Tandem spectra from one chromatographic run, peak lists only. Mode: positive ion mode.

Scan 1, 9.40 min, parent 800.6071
m/z;intensité
86.0629;1
104.0761;19
132.0743;8
178.0855;2
184.0520;9
323.1298;1
472.3539;1
497.3963;3
498.3980;1
575.4243;2
629.4807;1
797.5313;2
798.5306;1
800.6071;100

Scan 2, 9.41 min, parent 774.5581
m/z;intensité
104.0758;100
132.0755;44
178.0842;10
184.0518;41
431.2506;14
497.3942;28
498.3981;15
575.4376;13
705.5060;11
717.4880;10
718.4880;9
721.4844;9
771.5263;18
772.5097;19

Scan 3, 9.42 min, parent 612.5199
m/z;intensité
84.9945;16
95.0535;2
97.0687;2
144.0766;4
177.1425;5
195.1547;7
239.2212;3
257.2331;3
267.1453;3
297.1940;23
298.1972;5
356.2729;2
610.5031;13
612.5193;100

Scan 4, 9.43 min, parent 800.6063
m/z;intensité
104.0763;17
132.0748;6
178.0859;1
184.0524;9
323.1353;1
472.3599;1
497.3918;5
498.4000;2
544.3674;1
575.4244;1
629.4712;1
797.5288;3
798.5211;2
800.6077;100

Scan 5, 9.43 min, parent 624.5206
m/z;intensité
477.9857;5
540.0035;13
558.0146;5
622.0289;100
624.5203;17

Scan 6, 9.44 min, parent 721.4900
m/z;intensité
184.0522;39
185.0559;9
465.2558;25
467.2712;25
468.2744;7
469.3089;19
470.3124;12
569.4493;25
570.4585;9
718.5022;7
718.5524;7
719.4866;20
719.5660;7
721.4987;100

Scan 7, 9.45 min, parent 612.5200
m/z;intensité
84.9944;20
97.0692;2
144.0764;5
177.1428;6
195.1543;8
239.2206;4
257.2329;5
267.1443;3
297.1941;24
298.1979;5
356.2718;3
359.2098;3
610.5038;11
612.5192;100

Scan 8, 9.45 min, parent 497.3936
m/z;intensité
109.0329;2
153.0295;3
181.0284;5
181.0596;1
182.0346;2
184.8666;1
237.0923;2
253.0246;2
307.1339;1
309.0939;2
365.1566;2
409.2161;1
495.2592;2
497.3932;100

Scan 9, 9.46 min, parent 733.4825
m/z;intensité
339.1835;98
340.1874;19
417.2697;9
467.2739;5
704.5049;6
731.5648;5
733.4835;100

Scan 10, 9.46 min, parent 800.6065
m/z;intensité
104.0761;17
105.0799;1
132.0756;7
178.0856;2
184.0523;9
472.3598;1
544.3597;1
575.4362;1
738.5034;1
797.5261;4
798.5236;2
798.6120;1
800.6065;100

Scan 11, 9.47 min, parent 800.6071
m/z;intensité
104.0761;19
105.0790;2
132.0749;8
133.0762;1
178.0856;2
184.0524;8
472.3529;1
575.4280;2
576.4305;1
747.5150;1
797.5305;2
798.5292;1
800.6077;100

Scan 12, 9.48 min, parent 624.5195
m/z;intensité
477.9867;5
540.0045;12
622.0293;100
624.5201;13

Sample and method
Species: Sarcophyton glaucum
Instrument: maXis
This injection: genotype: clade F; method: C18 reverse phase, ESI positive, maXis; material: soft coral tissue, dried; latitude and longitude as deposited: 7.27 N, 134.53 E; extract: dichloromethane-methanol (1:1)
Dataset: Sarcophyton coral samples from Palau
